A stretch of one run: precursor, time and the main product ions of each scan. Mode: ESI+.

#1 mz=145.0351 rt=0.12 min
m/z=56.9652; height=0.046 | m/z=84.9597; height=1.000 | m/z=85.9631; height=0.024 | m/z=97.0075; height=0.088 | m/z=99.0439; height=0.023 | m/z=102.9702; height=0.334 | m/z=120.9807; height=0.205 | m/z=121.9661; height=0.109 | m/z=122.0191; height=0.894 | m/z=138.9913; height=0.034

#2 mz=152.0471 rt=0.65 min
m/z=58.0655; height=0.179 | m/z=59.0734; height=0.368 | m/z=70.9420; height=0.062 | m/z=84.9599; height=0.060 | m/z=100.0243; height=0.196 | m/z=105.0031; height=0.130 | m/z=111.9683; height=0.164 | m/z=128.0191; height=0.431 | m/z=146.0303; height=0.067 | m/z=152.0470; height=1.000

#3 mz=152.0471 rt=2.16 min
m/z=58.0656; height=0.149 | m/z=59.0734; height=0.316 | m/z=100.0242; height=0.295 | m/z=105.0030; height=0.070 | m/z=107.9596; height=0.088 | m/z=111.9681; height=0.166 | m/z=118.0349; height=0.068 | m/z=128.0191; height=0.491 | m/z=130.0168; height=0.071 | m/z=152.0473; height=1.000

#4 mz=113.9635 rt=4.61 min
m/z=71.0293; height=1.000 | m/z=72.9373; height=0.308 | m/z=80.0345; height=0.379 | m/z=90.0006; height=0.049 | m/z=90.9477; height=0.179 | m/z=91.0008; height=0.106 | m/z=96.0807; height=0.150 | m/z=100.0240; height=0.050 | m/z=108.9582; height=0.059 | m/z=113.9637; height=0.046

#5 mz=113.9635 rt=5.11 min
m/z=71.0293; height=1.000 | m/z=72.9373; height=0.277 | m/z=80.0345; height=0.353 | m/z=90.0007; height=0.078 | m/z=90.9476; height=0.152 | m/z=91.0009; height=0.107 | m/z=96.0808; height=0.072 | m/z=99.0060; height=0.057 | m/z=100.0059; height=0.041 | m/z=108.9583; height=0.071

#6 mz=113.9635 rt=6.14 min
m/z=71.0293; height=1.000 | m/z=72.9373; height=0.231 | m/z=80.0345; height=0.359 | m/z=90.0007; height=0.102 | m/z=90.9476; height=0.146 | m/z=91.0007; height=0.137 | m/z=99.0059; height=0.112 | m/z=100.0058; height=0.071 | m/z=100.0241; height=0.052 | m/z=108.9582; height=0.049

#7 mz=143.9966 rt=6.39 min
m/z=56.9652; height=0.145 | m/z=62.9294; height=0.052 | m/z=70.0128; height=0.098 | m/z=79.0180; height=1.000 | m/z=84.9597; height=0.187 | m/z=88.0231; height=0.801 | m/z=97.0283; height=0.050 | m/z=102.9701; height=0.058 | m/z=121.9660; height=0.315 | m/z=122.0191; height=0.124

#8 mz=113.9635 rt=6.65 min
m/z=71.0293; height=1.000 | m/z=72.9373; height=0.128 | m/z=80.0344; height=0.303 | m/z=90.0006; height=0.088 | m/z=90.9476; height=0.088 | m/z=91.0008; height=0.125 | m/z=99.0059; height=0.106 | m/z=100.0057; height=0.071 | m/z=100.0242; height=0.062 | m/z=108.9582; height=0.034

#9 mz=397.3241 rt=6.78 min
m/z=379.3136; height=1.000 | m/z=380.3159; height=0.123 | m/z=397.3240; height=0.161

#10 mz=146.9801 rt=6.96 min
m/z=64.9276; height=0.154 | m/z=83.0131; height=0.030 | m/z=84.9596; height=0.030 | m/z=92.0180; height=0.033 | m/z=105.9537; height=0.087 | m/z=122.0192; height=0.031 | m/z=123.9643; height=1.000 | m/z=124.0148; height=0.283 | m/z=142.0257; height=0.028 | m/z=146.9807; height=0.049

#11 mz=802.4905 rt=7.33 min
m/z=86.0964; height=0.239 | m/z=92.9018; height=0.040 | m/z=104.1069; height=0.048 | m/z=184.0732; height=1.000 | m/z=274.2699; height=0.048 | m/z=283.9968; height=0.048 | m/z=300.9999; height=0.064 | m/z=536.2687; height=0.228 | m/z=639.8550; height=0.041 | m/z=682.2628; height=0.047

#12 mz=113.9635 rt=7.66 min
m/z=71.0293; height=1.000 | m/z=72.9373; height=0.058 | m/z=80.0345; height=0.332 | m/z=90.0006; height=0.118 | m/z=90.9477; height=0.042 | m/z=91.0007; height=0.152 | m/z=96.0808; height=0.038 | m/z=99.0060; height=0.126 | m/z=100.0058; height=0.072 | m/z=100.0243; height=0.059

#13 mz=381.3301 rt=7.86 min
m/z=129.0474; height=0.260 | m/z=145.0426; height=0.189 | m/z=147.8399; height=0.044 | m/z=295.0971; height=0.049 | m/z=365.3000; height=0.047 | m/z=377.9411; height=0.051 | m/z=381.3296; height=1.000

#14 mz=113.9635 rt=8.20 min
m/z=59.0608; height=0.044 | m/z=69.0450; height=0.048 | m/z=71.0293; height=1.000 | m/z=72.9372; height=0.055 | m/z=80.0345; height=0.313 | m/z=90.0006; height=0.185 | m/z=91.0007; height=0.115 | m/z=99.0059; height=0.163 | m/z=100.0058; height=0.104 | m/z=100.0242; height=0.043

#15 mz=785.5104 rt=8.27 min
m/z=60.0812; height=0.021 | m/z=86.0964; height=0.181 | m/z=104.1068; height=0.041 | m/z=124.9996; height=0.050 | m/z=184.0732; height=1.000 | m/z=185.0767; height=0.150 | m/z=186.0772; height=0.070 | m/z=198.9677; height=0.074 | m/z=216.9786; height=0.031 | m/z=444.2192; height=0.071

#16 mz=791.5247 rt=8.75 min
m/z=86.0964; height=0.342 | m/z=95.0855; height=0.035 | m/z=104.1070; height=0.029 | m/z=124.9999; height=0.036 | m/z=146.9817; height=0.206 | m/z=184.0733; height=1.000 | m/z=185.0760; height=0.046 | m/z=540.4755; height=0.242 | m/z=664.4680; height=0.129 | m/z=723.5383; height=0.051

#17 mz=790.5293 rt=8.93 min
m/z=60.0813; height=0.046 | m/z=86.0965; height=0.211 | m/z=124.9998; height=0.059 | m/z=146.9817; height=0.143 | m/z=184.0733; height=1.000 | m/z=185.0777; height=0.088 | m/z=540.4744; height=0.021 | m/z=607.4684; height=0.053

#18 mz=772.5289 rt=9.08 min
m/z=81.0700; height=0.036 | m/z=86.0964; height=0.300 | m/z=95.0860; height=0.030 | m/z=104.1068; height=0.041 | m/z=120.9661; height=0.120 | m/z=146.9817; height=0.118 | m/z=164.0080; height=0.103 | m/z=184.0733; height=1.000 | m/z=185.0775; height=0.032 | m/z=528.4739; height=0.035

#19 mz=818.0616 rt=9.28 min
m/z=60.0812; height=0.026 | m/z=86.0965; height=0.171 | m/z=87.0997; height=0.027 | m/z=124.9997; height=0.049 | m/z=146.9817; height=0.086 | m/z=184.0732; height=1.000 | m/z=185.0767; height=0.184 | m/z=186.0776; height=0.072

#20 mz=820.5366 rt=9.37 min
m/z=86.0964; height=0.696 | m/z=124.9998; height=0.045 | m/z=146.9817; height=0.462 | m/z=162.9553; height=0.047 | m/z=184.0732; height=1.000 | m/z=185.0778; height=0.048 | m/z=489.2355; height=0.045 | m/z=637.4761; height=0.169 | m/z=638.4885; height=0.038 | m/z=761.4775; height=0.039

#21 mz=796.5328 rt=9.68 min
m/z=86.0965; height=0.334 | m/z=95.0858; height=0.044 | m/z=125.0000; height=0.050 | m/z=146.9818; height=0.174 | m/z=162.9559; height=0.064 | m/z=184.0733; height=1.000 | m/z=185.0769; height=0.104 | m/z=613.4791; height=0.065 | m/z=737.4556; height=0.023

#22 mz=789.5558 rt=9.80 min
m/z=86.0964; height=0.213 | m/z=124.9997; height=0.043 | m/z=146.9815; height=0.136 | m/z=184.0733; height=1.000 | m/z=185.0769; height=0.085 | m/z=542.4901; height=0.043 | m/z=666.4828; height=0.026

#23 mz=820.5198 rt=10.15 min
m/z=86.0965; height=0.313 | m/z=137.0551; height=0.045 | m/z=141.0517; height=0.043 | m/z=146.9816; height=0.283 | m/z=162.9562; height=0.101 | m/z=184.0734; height=1.000 | m/z=221.8521; height=0.042 | m/z=469.8759; height=0.048 | m/z=486.5773; height=0.046 | m/z=746.8593; height=0.049

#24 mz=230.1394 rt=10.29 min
m/z=118.9494; height=0.326 | m/z=119.9573; height=0.191 | m/z=120.9652; height=0.261 | m/z=121.9727; height=0.669 | m/z=136.9597; height=0.192 | m/z=144.9888; height=0.176 | m/z=148.0871; height=0.177 | m/z=165.9625; height=1.000 | m/z=211.1264; height=0.210 | m/z=230.1415; height=0.831

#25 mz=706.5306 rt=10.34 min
m/z=60.0812; height=0.021 | m/z=86.0965; height=0.108 | m/z=87.0997; height=0.025 | m/z=124.9998; height=0.055 | m/z=184.0734; height=1.000 | m/z=185.0770; height=0.214 | m/z=186.0778; height=0.122

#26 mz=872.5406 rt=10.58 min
m/z=86.0966; height=0.412 | m/z=146.9818; height=1.000 | m/z=231.9245; height=0.068 | m/z=242.2439; height=0.077 | m/z=253.2311; height=0.087 | m/z=447.7352; height=0.084 | m/z=464.5344; height=0.098 | m/z=621.4865; height=0.386 | m/z=745.4672; height=0.111 | m/z=804.5558; height=0.138

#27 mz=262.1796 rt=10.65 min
m/z=58.0656; height=0.121 | m/z=262.1800; height=1.000

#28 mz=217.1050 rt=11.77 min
m/z=80.9480; height=0.112 | m/z=90.9767; height=0.068 | m/z=107.1350; height=0.061 | m/z=170.9261; height=0.076 | m/z=175.0974; height=0.107 | m/z=204.0816; height=0.069 | m/z=217.1046; height=1.000

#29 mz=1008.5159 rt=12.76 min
m/z=86.0965; height=0.632 | m/z=90.9766; height=0.051 | m/z=146.9817; height=1.000 | m/z=226.9518; height=0.115 | m/z=313.2733; height=0.098 | m/z=599.5056; height=0.048 | m/z=621.4877; height=0.391 | m/z=745.4777; height=0.112 | m/z=804.5526; height=0.280 | m/z=805.5507; height=0.058

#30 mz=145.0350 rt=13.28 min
m/z=56.9652; height=0.029 | m/z=62.9294; height=0.146 | m/z=84.9597; height=0.794 | m/z=97.0075; height=0.096 | m/z=102.9701; height=0.240 | m/z=103.9554; height=0.064 | m/z=118.9672; height=0.037 | m/z=120.9807; height=0.154 | m/z=121.9660; height=0.826 | m/z=122.0191; height=1.000

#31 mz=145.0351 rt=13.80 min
m/z=56.9652; height=0.058 | m/z=62.9294; height=0.036 | m/z=84.9597; height=1.000 | m/z=97.0076; height=0.064 | m/z=102.9702; height=0.329 | m/z=116.9723; height=0.030 | m/z=118.9673; height=0.029 | m/z=120.9808; height=0.213 | m/z=121.9661; height=0.192 | m/z=122.0191; height=0.805

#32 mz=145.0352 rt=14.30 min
m/z=56.9652; height=0.040 | m/z=62.9293; height=0.026 | m/z=84.9598; height=1.000 | m/z=85.9632; height=0.027 | m/z=97.0076; height=0.080 | m/z=102.9702; height=0.311 | m/z=120.9808; height=0.200 | m/z=121.9661; height=0.171 | m/z=122.0192; height=0.935 | m/z=138.9911; height=0.033

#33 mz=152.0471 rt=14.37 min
m/z=58.0655; height=0.154 | m/z=59.0734; height=0.310 | m/z=84.9597; height=0.123 | m/z=100.0243; height=0.164 | m/z=105.0032; height=0.068 | m/z=111.9681; height=0.312 | m/z=128.0192; height=0.329 | m/z=129.0206; height=0.119 | m/z=129.9786; height=0.130 | m/z=152.0470; height=1.000

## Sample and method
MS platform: Q Exactive
Method: Kinetex 1.3 um C18
Run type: blank
Title: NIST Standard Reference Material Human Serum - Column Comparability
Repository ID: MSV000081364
